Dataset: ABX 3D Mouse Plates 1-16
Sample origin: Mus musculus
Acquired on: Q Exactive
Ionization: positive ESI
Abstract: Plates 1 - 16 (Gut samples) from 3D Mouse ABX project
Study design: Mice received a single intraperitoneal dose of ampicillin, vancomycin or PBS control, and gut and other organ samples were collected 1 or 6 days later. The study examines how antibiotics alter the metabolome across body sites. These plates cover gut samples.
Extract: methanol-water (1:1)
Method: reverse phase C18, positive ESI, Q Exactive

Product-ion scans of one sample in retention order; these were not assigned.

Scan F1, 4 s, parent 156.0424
72.9374=636
74.0967=91
90.9478=263
108.9584=50
113.9638=999
115.9641=70
130.0631=57
131.9743=543
132.9594=51
156.0423=498

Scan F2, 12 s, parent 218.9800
84.9599=144
102.9704=27
134.9990=32
153.0096=15
162.9939=32
172.9783=18
190.9889=229
191.9899=22
200.9731=116
218.9840=999

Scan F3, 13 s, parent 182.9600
56.9653=352
134.9990=945
144.9839=89
153.0096=600
158.9723=174
162.9940=999
163.9687=127
166.0020=132
172.9778=156
176.9828=112

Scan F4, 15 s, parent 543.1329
112.8959=222
114.8930=120
169.9856=29
185.9597=77
201.9340=230
279.0368=23
381.0796=40
485.3046=128
508.9997=24
543.1328=999

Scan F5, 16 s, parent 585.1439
112.8960=587
114.8932=366
119.8742=64
185.9599=103
201.9342=483
225.9133=69
471.3027=63
485.3041=229
574.2447=80
585.1443=999

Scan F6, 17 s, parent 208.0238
72.0811=46
147.0251=150
148.0262=35
161.0522=31
165.0359=35
166.0020=250
181.9968=40
184.0127=999
185.0137=63
208.0240=430

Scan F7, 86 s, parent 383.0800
70.0654=31
110.0715=99
118.0653=37
162.0552=134
190.0500=36
208.0614=37
295.1023=999
296.1053=101
339.0939=361
383.0834=217

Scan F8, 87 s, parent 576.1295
192.0335=342
210.0441=999
228.0547=169
236.0236=701
254.0337=990
327.1025=257
353.0823=107
358.0602=36
397.0719=708
415.0831=259

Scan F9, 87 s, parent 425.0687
72.0813=42
86.0966=63
105.0338=88
210.0439=88
224.0298=999
236.0237=64
254.0344=174
264.0185=161
282.0285=264
425.0720=50

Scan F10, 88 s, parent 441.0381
105.0335=150
118.0652=999
119.0692=40
132.9139=39
325.0644=48
336.2289=48
351.0435=166
353.0593=221
369.0531=56
397.0511=193

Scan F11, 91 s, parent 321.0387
105.0336=78
220.0284=47
238.0392=174
246.0079=52
250.9882=75
256.0496=100
264.0181=829
265.0212=37
282.0287=999
283.0326=46

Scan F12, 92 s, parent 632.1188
162.0555=119
238.0394=59
256.0501=41
264.0182=797
282.0287=999
368.8321=36
425.0672=75
453.0609=648
454.0664=44
565.7820=39

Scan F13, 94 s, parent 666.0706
50.9484=54
85.8887=55
148.9842=56
162.0554=96
164.0219=62
264.0182=743
282.0282=999
386.7609=59
453.0617=990
570.9911=67

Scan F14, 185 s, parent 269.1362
76.0398=69
84.0809=45
119.0854=39
133.1013=69
147.1169=118
151.1120=54
156.0766=40
173.0941=39
175.1126=53
269.1358=999

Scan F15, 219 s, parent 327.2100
86.0965=69
148.0738=283
202.0842=817
214.0463=94
254.0134=65
327.2145=999

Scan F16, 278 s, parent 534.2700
70.0657=43
86.0966=41
429.2318=150
447.2419=518
448.2455=45
465.2532=999
466.2585=57
483.2619=67
493.2468=78
511.2564=70

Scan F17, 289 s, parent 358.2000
56.9652=23
81.0699=29
88.9990=21
93.0703=24
135.1170=21
317.1786=357
333.1760=25
335.1895=999
336.1942=45
353.2004=204

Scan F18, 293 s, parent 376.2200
70.0658=47
284.1194=49
317.1784=555
332.1396=86
334.1559=264
335.1536=140
335.1902=999
353.2014=189
357.2706=223
358.2725=49

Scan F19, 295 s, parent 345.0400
58.9955=100
86.9902=32
105.0004=25
241.0436=322
241.2353=31
258.0044=391
294.8957=22
299.0309=574
300.0353=40
345.0369=999

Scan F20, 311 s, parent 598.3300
70.0654=34
86.0970=27
162.0553=991
163.0583=23
180.1022=999
181.1059=210
182.1082=36
190.0503=431
208.0611=694
303.1684=25

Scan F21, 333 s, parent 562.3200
95.0863=37
162.0552=999
190.0500=318
199.1491=38
208.0610=528
281.0380=32
319.2419=41
355.2640=566
356.2671=39
412.1234=56

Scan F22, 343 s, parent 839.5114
86.0967=115
357.2802=69
409.1838=151
410.1932=94
411.1985=999
412.2011=90
427.1938=173
428.2029=116
429.2094=781
430.2133=80

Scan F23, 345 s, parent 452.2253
61.0403=86
104.1072=79
307.1136=46
311.2576=118
333.1318=46
335.1475=173
409.1826=45
411.1990=536
429.2095=999
430.2122=107

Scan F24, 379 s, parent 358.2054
109.1014=20
317.1785=388
318.1823=21
335.1894=999
336.1932=87
353.2003=161
358.2059=21

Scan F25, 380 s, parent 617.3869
59.0496=88
115.0370=68
234.1814=61
264.8698=67
277.0889=755
315.7758=71
334.0699=74
418.8166=68
525.3384=239
617.3871=999

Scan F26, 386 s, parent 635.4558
319.1951=28
337.2052=999
337.2466=32
338.2101=119
355.2156=191

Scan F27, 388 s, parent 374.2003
95.0858=42
106.0499=190
120.0032=229
137.0594=58
151.0755=186
189.0923=119
191.1067=198
333.1784=355
351.1845=999
369.1952=241

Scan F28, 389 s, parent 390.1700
95.0855=125
100.0674=53
123.0439=443
126.0220=114
149.0598=74
349.1470=999
367.1582=533

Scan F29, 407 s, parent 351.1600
57.0704=33
123.0441=999
237.0575=42
255.0678=128
321.1518=147
331.1335=31
333.2788=61
339.1626=33
349.1468=169
351.1617=931

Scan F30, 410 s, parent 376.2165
53.0200=43
123.0450=164
213.0800=78
232.0441=49
239.0998=54
251.1794=58
335.1902=881
353.2000=999
354.2050=66

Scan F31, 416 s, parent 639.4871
59.0496=30
131.0703=42
321.2096=404
339.2211=999
340.2247=80
357.2317=631
358.2347=27
375.2426=57
380.2508=23
639.4888=76

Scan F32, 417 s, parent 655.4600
59.0496=75
101.0567=37
335.1665=155
336.1768=79
337.1823=999
338.1879=57
355.1925=581
356.1974=45
404.7059=47

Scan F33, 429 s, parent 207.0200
84.9599=60
113.9638=28
115.9642=999
116.9719=66
133.9748=392
143.9970=22
156.9909=55
165.1137=22
165.9913=74
184.0018=105

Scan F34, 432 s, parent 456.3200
115.0367=24
158.0927=13
160.9840=11
194.0975=13
199.0729=15
247.1323=10
321.2765=401
322.2794=17
456.3216=999

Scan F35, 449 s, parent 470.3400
213.0885=37
321.2767=491
322.2791=32
470.3373=999

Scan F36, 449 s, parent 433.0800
57.0706=41
69.0703=52
71.0858=40
95.0855=47
113.0000=119
151.0756=999
152.0791=534
165.0914=406
166.0945=267
169.0264=131

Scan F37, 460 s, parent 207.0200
115.9642=999
116.9722=56
133.9747=359
156.9907=50
165.9913=59
184.0018=101

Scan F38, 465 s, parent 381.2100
116.9722=400
116.9847=282
173.0111=486
174.9901=801
177.0057=490
185.0115=253
189.0060=995
203.0214=252
317.1628=999
335.1735=510

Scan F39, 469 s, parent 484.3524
60.9824=11
74.0444=14
321.2765=541
322.2799=33
358.8210=14
362.1636=16
445.0194=14
484.3524=999

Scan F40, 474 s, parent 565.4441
55.9849=28
206.0354=33
293.2095=167
295.2246=168
338.8863=30
344.8343=31
565.4451=999

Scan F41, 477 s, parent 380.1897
176.9862=317
187.0059=262
189.0062=340
191.0017=838
205.0173=331
227.0379=139
241.0527=152
337.1475=144
338.1698=353
339.1636=999

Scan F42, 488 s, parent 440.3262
58.0150=16
70.0027=18
158.0337=184
231.8597=20
305.2822=29
350.1378=22
440.3265=999

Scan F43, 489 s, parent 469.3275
74.0059=56
91.9316=106
187.0365=999
469.3275=297

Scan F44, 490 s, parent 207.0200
115.9642=999
116.9724=52
133.9747=371
156.9908=55
165.9911=60
184.0017=108

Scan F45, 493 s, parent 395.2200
116.9720=408
158.9953=362
173.0109=539
174.9902=748
177.0060=427
189.0058=799
203.0217=261
313.1673=347
331.1780=999
349.1888=543

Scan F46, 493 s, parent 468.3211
74.0362=6
78.9030=6
89.0194=6
172.0496=68
173.0574=25
213.0892=14
319.2603=155
320.2628=14
386.6742=6
468.3216=999

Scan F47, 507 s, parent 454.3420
172.0498=148
174.0645=6
213.0889=26
305.2816=90
454.3424=999

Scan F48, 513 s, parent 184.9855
114.9562=165
115.9642=223
116.9721=247
117.9799=320
118.9675=233
119.9678=168
120.9650=999
132.9670=134
133.9749=83
143.9812=339

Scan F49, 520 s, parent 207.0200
115.9641=999
116.9722=62
133.9747=390
156.9907=57
165.9910=61
184.0016=105

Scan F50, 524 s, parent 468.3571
177.1328=18
186.0652=112
187.0363=21
263.0197=19
263.0512=17
305.2808=125
414.6948=20
447.8860=24
463.4554=21
468.3580=999

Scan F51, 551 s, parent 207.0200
113.9638=29
115.9642=999
116.9721=59
133.9747=366
156.9909=60
165.9911=68
184.0017=106

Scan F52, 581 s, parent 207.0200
115.9642=999
116.9721=58
133.9747=387
156.9909=60
165.9912=71
184.0017=119

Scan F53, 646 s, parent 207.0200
115.9642=999
116.9725=60
133.9749=323
156.9912=64
165.9912=54
184.0020=101

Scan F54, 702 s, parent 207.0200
84.9458=21
115.9642=999
116.9725=65
124.0872=34
133.9748=390
156.9908=57
165.1140=49
165.9912=61
166.0975=22
184.0017=105

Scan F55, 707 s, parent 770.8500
58.9644=20
90.9766=474
158.9643=453
173.1857=21
226.9517=999
362.9279=160
430.9124=80
537.6679=27
